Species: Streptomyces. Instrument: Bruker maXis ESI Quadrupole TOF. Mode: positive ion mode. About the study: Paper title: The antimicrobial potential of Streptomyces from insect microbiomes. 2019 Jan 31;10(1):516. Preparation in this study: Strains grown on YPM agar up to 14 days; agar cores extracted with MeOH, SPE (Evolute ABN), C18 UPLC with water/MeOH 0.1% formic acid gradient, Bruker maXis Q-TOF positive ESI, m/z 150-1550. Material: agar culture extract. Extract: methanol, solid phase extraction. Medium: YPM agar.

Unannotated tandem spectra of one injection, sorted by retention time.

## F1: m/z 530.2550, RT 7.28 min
346.136 40
347.138 8
417.173 100
418.177 25
419.179 6
530.255 10

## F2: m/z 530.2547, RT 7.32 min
346.137 37
417.173 100
418.176 23
419.177 8
530.257 5

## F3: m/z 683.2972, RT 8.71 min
203.141 5
308.158 6
334.134 5
391.195 25
392.197 6
499.180 16
504.279 23
566.218 11
570.216 89
571.218 19
680.313 6
683.300 100

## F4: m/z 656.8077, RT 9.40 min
187.072 12
203.140 25
300.155 10
300.191 33
340.147 18
440.188 9
523.220 14
523.719 8
576.759 14
577.257 16
579.761 77
580.263 66
580.763 16
599.795 10
632.302 11
636.304 100
636.806 75
637.306 32

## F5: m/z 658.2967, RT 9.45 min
203.141 18
300.192 19
440.186 9
498.728 13
523.219 15
523.722 9
544.243 10
576.762 9
579.761 92
580.263 58
580.764 24
581.263 10
619.308 12
633.306 9
633.808 9
636.303 100
636.806 54
637.304 29

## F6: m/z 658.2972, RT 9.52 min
203.140 8
300.192 11
440.184 6
498.722 7
523.221 16
523.721 7
576.752 6
579.762 100
580.263 71
580.763 20
581.265 5
599.789 5
633.309 6
633.808 7
636.304 74
636.804 51
637.305 20
637.807 6

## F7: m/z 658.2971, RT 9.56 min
187.073 6
203.141 14
300.192 13
340.146 8
440.186 7
523.219 12
523.721 7
530.257 6
544.245 10
579.762 100
580.263 64
580.764 19
581.263 10
633.306 6
633.809 7
636.303 81
636.805 55
637.306 25

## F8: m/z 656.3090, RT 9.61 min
203.140 24
300.191 26
340.148 10
440.185 11
440.683 13
498.725 10
523.220 11
579.763 100
580.263 49
580.763 19
633.311 19
633.812 13
636.303 77
636.805 46
637.306 17
653.306 10
653.810 9
656.315 10

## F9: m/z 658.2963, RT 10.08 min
300.192 9
316.185 9
523.216 9
545.219 11
579.762 60
580.263 47
580.765 14
601.757 30
602.259 31
602.754 15
603.254 9
633.309 10
633.813 8
636.304 100
636.805 68
637.306 24
653.801 9
658.299 21

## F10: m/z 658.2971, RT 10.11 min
203.140 9
300.192 10
523.223 14
530.255 9
545.214 11
545.717 10
579.761 73
580.262 38
580.766 9
601.757 74
602.257 53
602.754 26
603.250 14
633.306 9
636.303 100
636.806 68
637.307 20
658.299 62

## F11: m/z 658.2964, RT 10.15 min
203.143 8
300.192 9
523.221 17
545.214 13
545.716 11
579.761 52
580.262 35
580.764 14
601.756 94
602.257 55
602.752 29
603.249 18
603.749 15
636.304 100
636.805 66
637.306 29
654.300 9
658.298 78

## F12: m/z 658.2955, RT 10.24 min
300.192 17
545.214 19
546.206 17
546.704 23
558.724 18
567.228 21
579.761 58
580.264 38
580.763 14
601.756 96
602.258 71
602.747 100
603.248 51
603.751 31
636.303 84
636.805 73
637.307 26
658.298 87

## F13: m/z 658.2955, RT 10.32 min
203.139 12
545.215 13
558.220 16
567.226 13
579.762 42
580.261 27
600.750 13
601.756 100
602.258 45
602.749 86
603.248 47
603.749 25
604.252 12
604.751 18
636.304 86
636.804 58
637.307 19
658.297 75

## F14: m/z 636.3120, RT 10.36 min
169.097 16
185.093 16
203.104 10
203.140 59
268.165 12
282.180 17
298.175 19
300.192 89
301.195 11
316.186 100
317.187 18
399.260 21
415.253 12
429.193 15
459.128 58
460.133 17
558.197 31
559.200 13

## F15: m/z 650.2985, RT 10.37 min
203.140 74
300.191 47
316.186 72
440.184 74
440.687 53
585.284 34
590.765 28
591.266 29
593.758 100
594.259 56
594.753 35
595.250 26
599.282 24
633.309 58
633.811 55
647.305 41
647.810 44
650.302 70

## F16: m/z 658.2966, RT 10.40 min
520.273 3
545.216 16
545.717 7
546.216 3
579.762 3
580.262 2
598.748 5
599.250 3
600.748 2
601.757 51
602.259 32
602.757 16
603.255 6
604.751 2
636.303 6
636.804 4
655.793 2
658.299 100

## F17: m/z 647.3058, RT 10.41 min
203.104 24
203.140 100
300.192 39
316.186 97
338.167 27
437.236 25
440.184 81
440.685 48
584.783 38
590.764 45
591.265 37
593.759 66
594.262 29
594.752 31
599.283 28
633.310 92
633.812 55
647.308 56

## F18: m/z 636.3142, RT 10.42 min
169.098 12
185.093 23
203.103 17
203.140 60
282.181 15
284.159 13
298.175 15
300.191 100
301.194 14
316.186 97
317.189 19
399.259 26
429.192 12
459.129 56
460.132 21
558.196 36
559.200 14
572.784 12

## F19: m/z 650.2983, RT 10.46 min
203.140 47
300.191 28
316.187 52
338.168 14
440.185 48
440.686 33
537.216 28
590.764 20
593.759 100
594.260 72
594.753 53
595.252 35
595.751 18
633.310 44
633.812 35
647.305 26
647.810 25
650.300 83

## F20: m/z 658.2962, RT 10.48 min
300.192 3
545.215 15
545.717 9
546.213 4
558.223 5
579.762 6
598.749 4
600.748 6
601.756 59
602.258 37
602.754 24
603.251 12
603.753 6
604.750 6
636.302 8
636.803 9
637.307 4
658.298 100

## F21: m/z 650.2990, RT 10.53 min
203.103 13
203.140 24
300.191 24
316.184 13
440.184 33
440.685 15
537.218 23
537.720 15
538.208 18
591.267 10
593.759 84
594.261 70
594.752 54
595.253 31
633.311 13
633.810 14
647.307 10
650.301 100

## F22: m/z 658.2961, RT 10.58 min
203.141 6
545.215 19
545.716 14
546.214 5
546.709 6
558.221 8
579.760 8
600.749 8
601.249 10
601.756 64
602.258 40
602.753 31
603.248 23
603.752 8
604.753 7
636.304 9
636.803 10
658.298 100

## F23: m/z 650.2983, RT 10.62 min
203.140 18
300.191 18
316.186 9
391.196 8
440.184 24
440.688 9
459.130 8
537.217 15
537.717 18
538.209 12
538.709 20
593.758 77
594.261 75
594.750 54
595.250 34
595.753 17
647.305 8
650.301 100

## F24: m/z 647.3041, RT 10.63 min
203.139 34
300.191 30
301.194 20
316.186 19
440.185 28
440.685 18
537.217 30
538.207 19
586.751 32
587.253 39
587.754 25
593.758 100
594.260 69
594.752 62
595.249 38
643.293 43
643.795 78
644.295 37

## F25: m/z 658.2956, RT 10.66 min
440.184 9
544.203 8
545.214 14
545.715 11
546.208 6
548.212 9
558.224 13
567.228 6
600.749 29
601.251 22
601.756 60
602.257 52
602.750 38
603.250 22
603.750 12
604.749 14
636.808 8
658.299 100

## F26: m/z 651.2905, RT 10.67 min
203.139 20
300.191 15
316.187 8
391.196 7
440.184 23
440.687 14
537.218 19
537.720 11
538.209 20
538.710 12
593.759 76
594.260 47
594.752 70
595.252 40
595.751 17
598.747 8
600.746 9
651.293 100

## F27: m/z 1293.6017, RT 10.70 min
226.953 7
796.325 3
797.332 3
1178.515 7
1179.520 3
1180.524 4
1181.521 4
1291.595 100
1293.606 74

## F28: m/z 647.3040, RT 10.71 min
203.140 8
300.191 8
316.186 8
335.125 100
336.128 21
440.185 18
440.686 11
537.217 7
538.210 6
583.776 6
593.760 24
594.261 13
594.752 11
595.255 8
595.751 5
633.308 7
643.295 6
643.794 9

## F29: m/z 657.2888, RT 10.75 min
405.174 2
508.688 2
518.258 2
544.207 20
544.709 11
545.211 6
545.713 2
565.230 4
597.742 4
598.241 4
600.749 65
601.250 44
601.753 21
602.256 8
602.751 4
603.251 2
654.785 2
657.291 100

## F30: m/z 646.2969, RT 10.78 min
203.140 34
300.191 31
322.136 21
335.125 25
440.184 100
440.685 39
586.749 19
587.253 21
589.757 18
590.260 16
593.758 32
594.259 17
594.751 20
632.302 27
632.807 29
643.291 28
643.795 43
646.298 21

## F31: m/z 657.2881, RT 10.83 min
440.185 4
544.207 28
544.708 14
545.214 4
545.713 4
546.205 7
558.724 4
597.741 5
598.238 6
600.748 71
601.250 54
601.754 28
602.257 14
602.748 23
603.249 10
605.251 3
654.782 3
657.290 100

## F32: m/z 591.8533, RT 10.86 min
167.119 2
195.113 2
308.198 2
551.328 1
572.832 4
573.334 4
575.841 28
576.343 16
576.844 6
577.347 2
582.853 2
588.689 1
588.841 2
591.855 100

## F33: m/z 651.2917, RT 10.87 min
203.138 22
300.191 12
440.183 23
440.686 27
537.217 22
538.211 25
547.231 18
547.730 14
591.758 14
593.758 79
594.260 54
594.752 45
595.249 45
595.748 18
600.753 10
648.300 16
648.799 12
651.294 100

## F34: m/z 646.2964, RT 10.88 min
203.139 19
300.190 13
440.185 55
440.686 32
537.215 31
537.718 15
547.231 26
547.734 20
586.753 16
587.253 16
591.758 12
593.759 100
594.261 61
594.754 15
643.295 25
643.794 25
644.010 16
646.296 12

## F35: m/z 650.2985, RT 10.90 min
203.140 3
440.184 4
440.684 3
501.699 3
504.278 3
537.217 17
537.720 9
538.218 3
547.232 3
547.733 3
590.752 2
593.759 48
594.260 35
594.760 13
595.258 3
648.297 4
648.797 4
650.301 100

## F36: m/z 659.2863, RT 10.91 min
225.122 4
544.206 5
544.707 6
546.205 11
546.705 8
558.223 11
558.725 8
567.228 8
567.730 4
600.749 16
601.251 17
601.756 13
602.257 9
602.747 60
603.247 33
603.748 14
657.291 20
659.289 100

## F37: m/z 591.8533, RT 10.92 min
575.843 46
576.345 25
576.846 8
577.348 7
589.360 5
591.856 100

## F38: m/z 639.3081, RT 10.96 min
187.109 24
203.140 75
300.191 100
322.173 20
421.241 23
440.185 81
440.685 33
459.128 21
568.771 21
576.786 36
577.287 24
582.767 46
583.271 29
590.783 27
591.284 17
625.312 89
625.814 47
639.309 50

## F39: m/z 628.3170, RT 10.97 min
169.098 7
187.109 8
197.130 5
203.140 39
204.143 5
268.165 10
282.181 15
300.192 100
301.194 19
381.248 5
399.259 14
400.263 6
429.193 5
459.129 31
460.131 10
558.198 19
559.201 6
564.787 5

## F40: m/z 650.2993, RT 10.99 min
391.195 1
440.184 2
501.697 2
504.278 2
537.217 14
537.719 9
538.220 3
547.232 2
547.732 1
590.750 3
591.253 2
593.759 53
594.260 34
594.762 10
595.263 3
647.293 2
648.297 2
650.301 100

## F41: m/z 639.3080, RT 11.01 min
187.109 18
203.140 66
300.191 100
301.194 17
399.259 19
421.242 23
440.185 62
440.686 25
459.129 28
568.773 22
569.272 21
576.787 31
582.770 28
583.270 24
590.784 26
625.313 56
625.815 44
639.311 47

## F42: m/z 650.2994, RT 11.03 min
440.184 4
440.685 2
501.698 2
504.277 3
537.217 18
537.719 8
538.220 4
547.231 3
547.733 2
590.752 2
591.252 2
593.759 58
594.260 38
594.761 12
595.261 3
648.297 3
648.798 3
650.301 100

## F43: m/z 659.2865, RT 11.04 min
225.122 4
546.204 11
546.706 9
558.222 8
558.723 7
567.228 6
567.730 3
599.740 3
600.747 11
601.250 10
601.754 6
602.256 5
602.747 56
603.248 33
603.748 9
604.250 4
657.290 12
659.288 100

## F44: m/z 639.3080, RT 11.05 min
169.098 19
185.130 14
187.108 23
203.140 51
300.192 100
421.240 16
440.183 47
440.684 15
459.127 26
558.196 21
568.770 18
576.786 19
577.290 24
582.766 31
583.269 16
625.311 36
625.811 27
639.310 34

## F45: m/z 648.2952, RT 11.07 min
185.129 5
203.140 11
300.190 7
440.185 17
440.686 10
504.278 7
537.218 36
537.719 16
538.220 7
547.232 18
547.733 10
590.750 5
593.760 100
594.261 58
594.762 22
595.264 5
644.795 5
648.299 11

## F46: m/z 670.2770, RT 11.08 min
225.121 9
247.103 11
512.670 10
544.240 8
557.195 46
557.698 13
558.197 11
569.213 25
569.715 28
570.216 12
613.736 100
614.239 61
614.740 13
615.240 6
666.806 7
667.286 8
667.791 7
670.279 67

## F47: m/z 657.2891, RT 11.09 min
225.122 11
510.686 8
544.211 8
544.715 9
546.204 26
546.706 13
558.221 22
558.723 8
567.227 12
599.739 7
600.753 39
601.253 28
601.756 23
602.258 11
602.746 100
603.248 57
603.749 10
657.298 55

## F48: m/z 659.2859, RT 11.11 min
225.121 5
544.710 6
545.215 5
546.206 14
546.704 7
558.223 10
558.724 7
567.229 4
567.728 4
600.754 18
601.253 10
601.755 18
602.257 6
602.746 52
603.248 34
603.749 13
657.299 18
659.288 100

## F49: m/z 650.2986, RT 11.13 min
185.130 4
203.140 7
440.184 12
440.685 10
441.189 4
537.217 17
537.719 11
547.232 9
547.731 7
548.234 4
593.759 51
594.260 37
594.759 18
595.263 6
596.241 4
648.300 7
648.798 7
650.301 100

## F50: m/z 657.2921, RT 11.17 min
225.120 9
510.686 9
544.208 19
544.268 8
544.714 7
545.712 9
546.206 14
558.221 13
558.728 8
600.750 67
601.254 36
601.754 37
602.257 21
602.747 62
603.247 34
603.749 20
652.785 13
657.294 100

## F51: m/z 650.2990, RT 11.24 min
203.141 5
316.185 5
440.185 6
440.686 7
537.215 17
537.717 11
538.215 6
544.263 6
586.254 6
591.262 5
593.759 59
594.259 45
594.761 17
595.264 6
595.742 8
596.244 8
633.321 6
650.301 100

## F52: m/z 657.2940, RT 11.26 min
203.139 6
544.207 23
544.710 7
545.214 18
545.711 7
546.214 6
565.243 6
596.249 7
600.753 59
601.256 31
601.756 43
602.257 25
602.752 12
603.248 10
636.304 7
637.310 6
652.782 7
657.296 100

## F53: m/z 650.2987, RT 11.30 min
203.140 6
300.193 6
391.196 5
440.185 11
504.277 6
537.215 18
537.719 13
590.763 7
593.759 52
594.260 42
594.763 13
595.257 5
633.312 5
645.299 8
648.303 7
650.302 100

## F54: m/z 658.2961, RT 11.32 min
203.138 6
300.191 4
440.183 4
518.262 5
544.211 19
544.716 11
545.215 13
545.716 10
600.751 53
601.003 4
601.252 48
601.757 49
602.258 21
602.755 11
603.251 9
636.297 7
647.305 6
658.299 100

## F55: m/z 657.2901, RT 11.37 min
203.142 3
440.185 4
440.686 3
508.692 3
544.207 22
544.710 11
545.213 12
545.719 5
598.761 3
599.759 3
600.749 70
601.251 43
601.755 35
602.257 20
602.754 6
603.252 3
603.759 4
657.293 100

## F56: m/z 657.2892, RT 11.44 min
336.150 2
440.187 3
508.690 2
544.207 16
544.709 10
545.214 6
545.716 3
565.231 3
565.733 3
566.234 2
600.749 52
601.251 33
601.755 21
602.257 14
602.755 5
654.386 4
654.889 5
657.291 100

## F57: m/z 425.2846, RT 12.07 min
425.286 100
425.357 11

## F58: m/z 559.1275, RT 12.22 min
207.034 7
208.035 2
209.030 2
223.064 7
224.065 4
225.061 4
266.999 7
267.999 4
268.997 5
281.051 5
282.052 3
283.047 3
355.069 5
356.069 4
357.068 7
358.067 2
359.060 1
559.130 100

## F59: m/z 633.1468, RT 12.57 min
207.033 5
223.064 5
224.065 2
225.062 2
266.999 8
267.999 4
268.997 4
281.051 7
282.052 4
283.049 3
341.017 5
342.018 3
343.015 3
355.069 11
356.070 7
357.067 8
358.067 3
633.149 100

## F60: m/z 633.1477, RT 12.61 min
207.034 4
223.065 5
224.065 3
225.062 2
266.999 8
268.000 3
268.998 3
281.051 7
282.052 3
283.049 3
341.017 4
342.018 3
343.016 2
355.069 12
356.071 8
357.068 7
358.069 2
633.150 100
